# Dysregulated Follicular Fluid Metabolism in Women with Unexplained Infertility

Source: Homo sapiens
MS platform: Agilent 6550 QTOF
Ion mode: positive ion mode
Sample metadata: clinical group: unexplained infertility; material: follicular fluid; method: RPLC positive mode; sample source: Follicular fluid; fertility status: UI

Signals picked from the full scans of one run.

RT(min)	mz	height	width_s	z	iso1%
8.33	305.2452	7.5e3	37	-	-
8.33	467.3544	7.4e3	30	-	-
8.33	371.2550	6.6e3	26	1	38
8.33	448.2896	6.0e3	19	-	-
8.33	441.2620	5.9e3	37	-	-
8.33	448.3729	5.8e3	30	-	-
8.33	368.3123	5.4e3	33	-	-
8.33	309.2387	5.0e3	47	-	-
8.33	574.2611	4.5e3	23	-	-
8.33	446.3590	4.1e3	23	-	-
8.33	288.2115	3.6e3	19	-	-
8.33	664.4010	3.5e3	16	-	-
8.33	355.2788	3.3e3	29	-	-
8.33	350.3034	3.2e3	34	-	-
8.33	285.2392	3.1e3	23	-	-
8.33	853.6241	2.9e3	13	-	-
8.33	403.2311	2.7e3	33	-	-
8.33	409.3021	2.6e3	37	-	-
8.33	330.2971	2.4e3	24	-	-
8.33	349.2712	2.4e3	23	-	-
8.33	325.2730	2.3e3	20	-	-
8.39	344.3132	1.3e4	33	1	23
8.39	321.2387	1.2e4	40	1	26
8.39	550.2737	1.0e4	22	1	33
8.39	540.3617	9.5e3	26	1	34
8.39	281.2451	9.5e3	37	1	30
8.39	435.2854	8.4e3	63	1	40
8.39	329.2450	8.2e3	85	-	-
8.39	540.3040	7.8e3	26	1	30
8.39	489.3391	7.3e3	26	-	-
8.39	471.3259	7.1e3	22	-	-
8.39	343.2118	6.3e3	22	-	-
8.39	493.3104	5.6e3	33	-	-
8.39	242.2460	5.5e3	40	-	-
8.39	511.3798	5.1e3	26	-	-
8.39	522.2548	4.5e3	13	-	-
8.39	254.2467	4.4e3	37	-	-
8.39	311.2539	4.4e3	53	-	-
8.39	269.2456	4.2e3	33	-	-
8.39	473.3424	3.9e3	43	-	-
8.39	528.3656	3.8e3	19	-	-
8.39	319.2822	3.7e3	16	-	-
8.39	388.3382	3.7e3	50	-	-
8.39	307.2604	3.4e3	51	-	-
8.39	352.3174	3.4e3	37	-	-
8.39	452.3303	3.2e3	26	-	-
8.39	420.3111	3.1e3	44	-	-
8.39	446.3225	2.3e3	22	-	-
8.39	583.2539	2.2e3	13	-	-
8.39	295.2595	2.1e3	19	-	-
8.44	504.4376	1.4e4	19	1	34
8.44	488.3394	1.4e4	19	-	-
8.44	419.2742	1.2e4	22	1	27
8.44	500.2725	1.2e4	26	1	27
8.44	363.3060	9.5e3	36	1	27
8.44	441.3680	8.7e3	29	-	-
8.44	386.3234	7.1e3	51	1	33
8.44	476.3093	5.8e3	29	1	38
8.44	364.3389	5.7e3	26	-	-
8.44	528.4058	5.5e3	26	-	-
8.44	299.2536	4.4e3	16	-	-
8.44	283.2600	4.2e3	36	-	-
8.44	566.2714	4.1e3	22	-	-
8.44	457.2314	4.1e3	19	-	-
8.44	348.2870	3.6e3	51	-	-
8.44	283.1733	3.3e3	29	-	-
8.44	564.3011	3.1e3	19	-	-
8.44	524.4627	3.0e3	13	-	-
8.44	533.3711	3.0e3	23	-	-
8.44	369.3132	2.3e3	19	-	-
8.44	465.2605	2.3e3	13	-	-
8.44	409.3382	2.0e3	19	-	-
8.49	383.3277	1.4e4	50	-	-
8.49	600.2756	1.4e4	19	1	27
8.49	337.2716	9.8e3	32	1	25
8.49	532.3814	7.8e3	29	-	-
8.49	515.3540	7.0e3	29	-	-
8.49	242.2825	6.5e3	66	-	-
8.49	323.2544	6.1e3	36	-	-
8.49	324.2872	5.5e3	22	-	-
8.49	594.2587	4.8e3	19	-	-
8.49	443.3804	4.7e3	16	-	-
8.49	465.3374	4.5e3	29	-	-
8.49	408.3643	4.3e3	29	-	-
8.49	524.2720	4.3e3	19	-	-
8.49	572.4318	4.0e3	19	-	-
8.49	378.3547	3.8e3	22	-	-
8.49	506.4509	3.7e3	16	-	-
8.49	537.3366	3.7e3	23	-	-
8.49	466.3511	3.5e3	16	-	-
8.49	506.3204	3.5e3	26	-	-
8.49	385.2950	3.5e3	32	-	-
8.49	555.4093	3.3e3	19	-	-
8.49	538.3430	3.1e3	60	-	-
8.55	558.2915	1.5e4	19	1	27
8.55	483.2451	9.7e3	19	1	29
8.55	279.6455	8.1e3	26	-	-
8.55	539.3117	7.9e3	16	2	56
8.55	987.6343	7.6e3	19	1	47
8.55	571.2747	6.1e3	34	-	-
8.55	576.2756	5.9e3	23	-	-
8.55	407.3315	4.8e3	19	-	-
8.55	452.3896	4.4e3	33	-	-
8.55	425.3712	4.3e3	19	-	-
8.55	560.3463	3.9e3	16	-	-
8.55	578.2774	3.7e3	16	-	-
8.55	487.3219	3.5e3	33	-	-
8.55	300.2873	2.9e3	60	-	-
8.55	296.2923	2.2e3	13	-	-
8.60	330.3341	9.3e3	26	-	-
8.60	526.2912	8.3e3	26	-	-
8.60	564.3435	7.1e3	19	-	-
8.60	997.6192	7.0e3	19	-	-
8.60	786.9740	6.9e3	13	2	85
8.60	290.2819	6.7e3	40	-	-
8.60	973.6190	6.3e3	20	1	52
8.60	559.3796	6.0e3	26	-	-
8.60	526.3224	5.2e3	27	-	-
8.60	526.3921	5.1e3	27	-	-
8.60	963.6347	4.8e3	24	1	51
8.60	895.5854	4.3e3	16	-	-
8.60	798.9744	4.3e3	13	2	87
8.60	327.1999	3.8e3	44	-	-
8.60	590.3153	3.1e3	20	-	-
8.60	995.6017	2.8e3	13	-	-
8.60	510.3951	2.5e3	16	-	-
8.60	616.4571	2.0e3	17	-	-
8.66	527.3103	1.1e4	24	2	49
8.66	227.1989	8.8e3	46	-	-
8.66	576.4075	7.7e3	30	1	42
8.66	774.9746	6.6e3	24	2	82
8.66	531.3439	4.2e3	27	-	-
8.66	436.2801	3.2e3	24	-	-
8.66	581.3611	3.0e3	20	-	-
8.66	451.3575	2.9e3	74	-	-
8.66	517.3729	2.4e3	34	-	-
8.66	766.9855	2.4e3	14	2	82
8.71	620.4342	7.1e3	34	1	42
8.71	603.4055	4.9e3	27	-	-
8.71	553.3882	4.3e3	30	-	-
8.71	554.4196	3.6e3	24	-	-
8.71	949.6192	2.8e3	24	-	-
8.71	371.2258	2.6e3	70	-	-
8.71	625.3873	2.5e3	24	-	-
8.71	359.2049	2.0e3	18	-	-
8.71	519.8232	1.8e3	14	-	-
8.77	575.3737	3.9e3	21	-	-
8.77	466.4058	1.5e3	24	-	-
8.83	267.6457	8.6e3	42	2	27
8.83	570.4168	6.8e3	24	1	31
8.83	556.4365	4.8e3	49	-	-
8.83	560.4094	4.6e3	52	-	-
8.83	598.4463	3.5e3	27	-	-
8.83	647.4317	3.3e3	33	-	-
8.83	919.6671	3.0e3	24	-	-
8.83	124.9992	2.7e3	40	-	-
8.83	669.4135	2.5e3	21	-	-
8.83	561.4028	2.5e3	37	-	-
8.83	613.4139	2.2e3	40	-	-
8.83	765.9814	1.9e3	33	2	75
8.83	119.1055	1.6e3	21	-	-
8.90	664.4612	7.6e3	30	1	35
8.90	614.4426	6.7e3	27	1	38
8.90	871.5857	6.2e3	40	1	52
8.90	600.4622	5.1e3	37	1	37
8.90	241.1791	2.9e3	47	-	-
8.90	599.4376	2.2e3	40	-	-
8.90	296.6660	1.7e3	18	-	-
8.95	515.3103	1.2e4	47	2	59
8.95	304.2978	1.1e4	66	1	25
8.95	611.3509	7.1e3	21	1	35
8.95	597.4134	3.9e3	27	-	-
8.95	644.4883	3.8e3	36	-	-
8.95	642.4709	2.8e3	30	-	-
8.95	713.4391	2.0e3	16	-	-
8.95	584.4646	2.0e3	36	-	-
8.95	755.4873	1.9e3	30	-	-
8.95	539.4122	1.6e3	36	-	-
9.00	269.2247	1.3e4	44	1	29
9.00	655.3767	7.2e3	23	1	37
9.00	658.4693	5.7e3	30	1	38
9.00	708.4881	5.5e3	37	1	44
9.00	686.4954	2.3e3	19	-	-
9.00	462.2943	1.8e3	30	-	-
9.00	507.8225	1.8e3	39	-	-
9.00	628.4917	1.8e3	24	-	-
9.06	999.6536	1.5e4	43	-	-
9.06	604.4360	6.4e3	53	-	-
9.06	641.4362	3.8e3	26	-	-
9.06	895.6683	3.3e3	23	1	56
9.06	688.5147	3.2e3	33	-	-
9.06	691.4576	3.0e3	30	-	-
9.06	258.1084	2.3e3	36	-	-
9.06	543.3842	2.2e3	21	-	-
9.11	762.9751	7.1e3	39	2	81
9.11	699.4027	5.2e3	25	1	39
9.11	752.5140	4.7e3	38	1	39
9.11	702.4955	3.9e3	25	-	-
9.11	171.1367	3.4e3	37	-	-
9.11	735.4837	2.6e3	21	-	-
